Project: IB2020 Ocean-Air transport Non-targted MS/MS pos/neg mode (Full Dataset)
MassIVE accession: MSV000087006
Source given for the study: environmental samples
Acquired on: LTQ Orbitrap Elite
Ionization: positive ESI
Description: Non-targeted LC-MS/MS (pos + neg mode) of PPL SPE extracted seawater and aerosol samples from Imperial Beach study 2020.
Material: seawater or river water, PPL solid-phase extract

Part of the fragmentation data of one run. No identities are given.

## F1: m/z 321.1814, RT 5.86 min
{"m_z": [320.0614, 321.0594, 321.0947, 321.1237, 321.1627, 321.1840, 321.2197],
 "intensity": [40, 100, 30, 67, 22, 76, 71]}

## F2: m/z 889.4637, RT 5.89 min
{"m_z": [65.9872, 172.9100, 232.2326, 306.9589, 345.9314, 404.2167, 447.1108, 465.3424, 480.5041, 507.0700, 640.8643],
 "intensity": [54, 100, 61, 54, 78, 66, 59, 64, 62, 55, 58]}

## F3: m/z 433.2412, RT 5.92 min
{"m_z": [432.0007, 432.2622, 433.2335, 433.2769],
 "intensity": [1, 2, 100, 28]}

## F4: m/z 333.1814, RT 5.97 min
{"m_z": [148.0758, 180.1013, 208.0964, 254.0511, 259.1456, 273.1246, 273.1584, 287.1764, 301.1183, 301.1559, 301.1908, 305.1871, 315.1721, 333.1821],
 "intensity": [2, 8, 6, 1, 1, 1, 3, 1, 2, 4, 1, 3, 2, 100]}

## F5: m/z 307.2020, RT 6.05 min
{"m_z": [87.8687],
 "intensity": [100]}

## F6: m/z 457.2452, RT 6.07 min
{"m_z": [72.0804, 89.1070, 97.0756, 107.0486, 114.1022, 131.1288, 225.0919, 267.1009, 274.1440, 291.1678, 295.0965, 299.1276, 317.1484, 333.1917, 334.1757, 350.1922, 366.1755, 380.1826, 397.2069, 398.1956, 408.1878, 423.1871, 439.2330, 440.2172],
 "intensity": [22, 4, 5, 4, 100, 77, 4, 10, 5, 3, 6, 15, 10, 16, 8, 3, 2, 3, 3, 17, 4, 3, 25, 23]}

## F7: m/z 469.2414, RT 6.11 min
{"m_z": [468.2268, 469.2389],
 "intensity": [11, 100]}

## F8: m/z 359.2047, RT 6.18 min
{"m_z": [358.0663, 359.0889, 359.1665, 359.2026],
 "intensity": [1, 3, 12, 100]}

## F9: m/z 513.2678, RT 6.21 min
{"m_z": [512.2534, 513.2654],
 "intensity": [16, 100]}

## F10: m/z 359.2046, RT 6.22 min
{"m_z": [300.2163, 359.2012],
 "intensity": [1, 100]}

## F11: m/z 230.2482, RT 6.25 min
{"m_z": [212.2372, 230.2467],
 "intensity": [4, 100]}

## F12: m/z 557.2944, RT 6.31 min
{"m_z": [556.2795, 557.2915],
 "intensity": [15, 100]}

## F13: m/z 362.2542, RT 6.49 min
{"m_z": [230.2404, 243.1581, 343.0150],
 "intensity": [75, 100, 64]}

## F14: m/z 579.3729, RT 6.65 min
{"m_z": [578.3583, 579.3712],
 "intensity": [13, 100]}

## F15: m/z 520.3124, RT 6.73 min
{"m_z": [61.0740, 64.0521, 78.0131, 152.8448, 177.0898, 233.7542, 275.1954, 338.8985, 395.1561, 444.0041, 448.2587, 520.3050],
 "intensity": [2, 2, 2, 3, 5, 3, 3, 3, 3, 3, 4, 100]}

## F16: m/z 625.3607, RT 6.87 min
{"m_z": [102.9141, 188.9248, 189.0181, 244.1244, 249.1088, 275.1243, 276.1793, 315.1694, 329.0761, 337.1610, 357.1800, 358.1883, 359.1950, 363.1505, 375.1905, 399.1149, 417.1273, 428.1547, 459.5385, 482.2637, 484.2776, 500.2742, 607.3489],
 "intensity": [3, 3, 3, 3, 6, 59, 7, 4, 3, 100, 7, 21, 7, 3, 9, 11, 14, 3, 3, 44, 9, 58, 12]}

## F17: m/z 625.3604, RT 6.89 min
{"m_z": [121.0640, 146.9816, 218.1376, 231.0976, 249.1087, 275.1245, 276.1785, 293.1354, 329.0753, 337.1611, 355.0891, 357.1786, 358.1874, 373.1008, 375.1887, 399.1157, 417.1264, 482.2635, 500.2736, 537.1759, 589.3457, 607.3433],
 "intensity": [2, 6, 2, 6, 5, 58, 3, 13, 7, 100, 4, 4, 6, 6, 2, 11, 18, 18, 16, 2, 4, 7]}

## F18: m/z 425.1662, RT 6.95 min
{"m_z": [117.0023, 173.0648, 178.0772, 180.0799, 190.0646, 191.0753, 192.0802, 193.0835, 194.0866, 206.0797, 206.0979, 207.0910, 208.0945, 209.0977, 235.0972, 236.1006, 258.1008, 296.0756, 300.1591, 341.1755, 379.1496],
 "intensity": [2, 13, 2, 4, 3, 3, 41, 4, 1, 1, 2, 100, 11, 3, 24, 3, 2, 1, 5, 3, 3]}

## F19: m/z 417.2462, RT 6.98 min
{"m_z": [417.2071, 417.2502],
 "intensity": [39, 100]}

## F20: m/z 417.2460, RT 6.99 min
{"m_z": [417.2091, 417.2489],
 "intensity": [20, 100]}

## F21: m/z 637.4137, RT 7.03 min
{"m_z": [637.4113, 637.5424],
 "intensity": [100, 3]}

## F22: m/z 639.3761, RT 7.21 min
{"m_z": [51.9233, 105.1071, 128.0668, 174.8372, 180.1027, 183.1493, 191.1178, 336.9580, 357.1808, 358.1858, 372.2003, 373.2088, 374.2105, 379.3639, 412.2518, 452.0959, 472.2834, 482.2625, 498.2946, 514.2362, 514.2849, 579.3223, 639.3776],
 "intensity": [3, 3, 3, 3, 3, 3, 3, 4, 8, 8, 4, 19, 4, 3, 4, 3, 5, 13, 23, 10, 15, 3, 100]}

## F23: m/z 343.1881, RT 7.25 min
{"m_z": [325.2099],
 "intensity": [100]}

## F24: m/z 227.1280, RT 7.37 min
{"m_z": [226.0632, 226.0810, 227.0823, 227.1060, 227.1171, 227.1509, 227.1788],
 "intensity": [6, 11, 100, 5, 7, 10, 3]}

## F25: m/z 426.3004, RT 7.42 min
{"m_z": [90.0549, 172.0970, 213.1639, 227.1793, 295.2423, 301.1895, 319.2410, 337.2512, 408.2863, 426.3067],
 "intensity": [9, 7, 5, 5, 5, 26, 10, 45, 4, 100]}

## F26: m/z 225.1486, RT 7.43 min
{"m_z": [177.0689, 189.0569, 197.1327, 200.0628, 201.0696, 205.0645, 213.0700, 219.0801, 225.1458],
 "intensity": [2, 1, 1, 1, 1, 7, 1, 9, 100]}

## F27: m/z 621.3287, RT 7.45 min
{"m_z": [55.9179, 147.0032, 148.0744, 180.1009, 196.9878, 197.8263, 248.2499, 273.1584, 289.1534, 299.1366, 301.1538, 303.1687, 305.1843, 317.1487, 331.1630, 371.1946, 372.1956, 373.1945, 374.2001, 422.2410, 468.2419, 472.2592, 496.2839, 497.2604, 549.3133, 550.3455, 589.3329, 621.3204],
 "intensity": [6, 6, 18, 85, 10, 10, 6, 23, 67, 13, 11, 18, 24, 7, 14, 41, 65, 67, 19, 14, 11, 7, 93, 18, 11, 7, 14, 100]}

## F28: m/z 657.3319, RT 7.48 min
{"m_z": [62.9897, 126.0916, 158.8678, 164.0520, 182.0629, 194.1172, 208.0429, 224.0735, 230.0988, 275.1751, 291.1682, 307.1450, 336.1440, 347.1420, 349.1568, 359.1639, 371.1394, 377.1751, 389.1516, 412.9752, 434.2842, 440.1998, 454.2148, 491.0675, 514.2348, 532.2347, 532.2971, 595.9678],
 "intensity": [2, 5, 2, 3, 2, 10, 2, 30, 2, 5, 5, 10, 4, 8, 57, 7, 3, 4, 45, 2, 2, 5, 6, 3, 100, 6, 6, 2]}

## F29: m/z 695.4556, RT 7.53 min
{"m_z": [695.4528],
 "intensity": [100]}

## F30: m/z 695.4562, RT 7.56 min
{"m_z": [695.4527],
 "intensity": [100]}

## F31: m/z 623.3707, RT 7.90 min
{"m_z": [180.1012, 194.1168, 317.1852, 371.1953, 372.2011, 373.2087, 374.2095, 497.2822, 498.2940, 499.2963, 623.3771],
 "intensity": [1, 1, 1, 4, 15, 49, 16, 3, 100, 11, 23]}

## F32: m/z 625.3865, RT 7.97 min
{"m_z": [126.0907, 373.2104, 374.2141, 375.2169, 498.2941, 499.2978, 500.3005, 625.3836],
 "intensity": [1, 9, 20, 17, 8, 41, 100, 30]}

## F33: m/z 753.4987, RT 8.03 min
{"m_z": [630.3125, 753.4944],
 "intensity": [1, 100]}

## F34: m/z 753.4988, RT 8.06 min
{"m_z": [753.4945],
 "intensity": [100]}

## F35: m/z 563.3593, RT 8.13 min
{"m_z": [257.1639, 299.1743, 313.1900, 314.1978, 438.2737, 439.2813, 440.2857, 563.3595],
 "intensity": [1, 1, 37, 100, 20, 28, 1, 37]}

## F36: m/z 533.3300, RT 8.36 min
{"m_z": [533.3299],
 "intensity": [100]}

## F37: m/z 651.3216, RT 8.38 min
{"m_z": [58.0490, 60.0591, 67.9177, 68.9533, 84.9137, 117.0300, 118.0583, 158.1314, 159.1429, 171.9252, 178.7876, 234.7511, 240.0054, 305.1310, 317.1247, 318.2465, 342.8131, 347.1401, 376.9872, 394.2107, 402.1572],
 "intensity": [17, 18, 20, 18, 19, 19, 22, 22, 30, 22, 19, 20, 20, 35, 20, 21, 20, 100, 22, 20, 24]}

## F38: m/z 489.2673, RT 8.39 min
{"m_z": [488.3278, 489.2639, 489.3358],
 "intensity": [21, 100, 40]}

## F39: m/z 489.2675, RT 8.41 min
{"m_z": [488.3299, 489.2640, 489.3302],
 "intensity": [9, 100, 11]}

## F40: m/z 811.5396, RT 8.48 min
{"m_z": [811.5359],
 "intensity": [100]}

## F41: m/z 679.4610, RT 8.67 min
{"m_z": [679.4588, 679.6030],
 "intensity": [100, 3]}

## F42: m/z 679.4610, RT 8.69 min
{"m_z": [679.4575],
 "intensity": [100]}

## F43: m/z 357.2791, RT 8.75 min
{"m_z": [87.9011, 109.1010, 135.1173, 140.9203, 144.0623, 149.1324, 161.1320, 170.0887, 175.1484, 201.1642, 207.8660, 215.1792, 243.2126, 246.9944, 247.1696, 261.1866, 275.2022, 295.7935, 339.2650, 357.2796],
 "intensity": [2, 2, 3, 2, 2, 2, 4, 2, 3, 4, 2, 6, 4, 2, 4, 4, 3, 2, 3, 100]}

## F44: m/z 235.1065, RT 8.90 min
{"m_z": [111.0533, 151.0387, 207.1377, 223.0502, 235.1050],
 "intensity": [17, 48, 3, 3, 100]}

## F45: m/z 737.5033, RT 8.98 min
{"m_z": [402.3565, 737.4998],
 "intensity": [1, 100]}

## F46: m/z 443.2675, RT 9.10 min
{"m_z": [81.0689, 88.0750, 89.0589, 93.0693, 95.0847, 109.1005, 119.0846, 124.9988, 125.0950, 133.0786, 135.1157, 149.0950, 163.1101, 165.0901, 169.0259, 215.1405, 228.2311, 229.1422, 229.2345, 239.2516, 256.2629, 257.2650, 288.2518, 289.2549, 305.2089, 399.2848, 431.9956],
 "intensity": [43, 45, 46, 42, 41, 45, 39, 45, 40, 100, 43, 53, 45, 40, 43, 45, 75, 45, 48, 43, 71, 79, 69, 83, 51, 59, 77]}

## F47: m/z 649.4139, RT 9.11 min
{"m_z": [460.3990, 649.4116],
 "intensity": [2, 100]}

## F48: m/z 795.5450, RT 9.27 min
{"m_z": [795.5414],
 "intensity": [100]}

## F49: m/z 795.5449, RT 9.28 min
{"m_z": [795.5417, 795.6716, 795.7245],
 "intensity": [100, 3, 3]}

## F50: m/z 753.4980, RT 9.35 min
{"m_z": [753.4942, 753.6146, 753.6631],
 "intensity": [100, 3, 3]}

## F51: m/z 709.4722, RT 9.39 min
{"m_z": [707.4535, 709.4685],
 "intensity": [1, 100]}
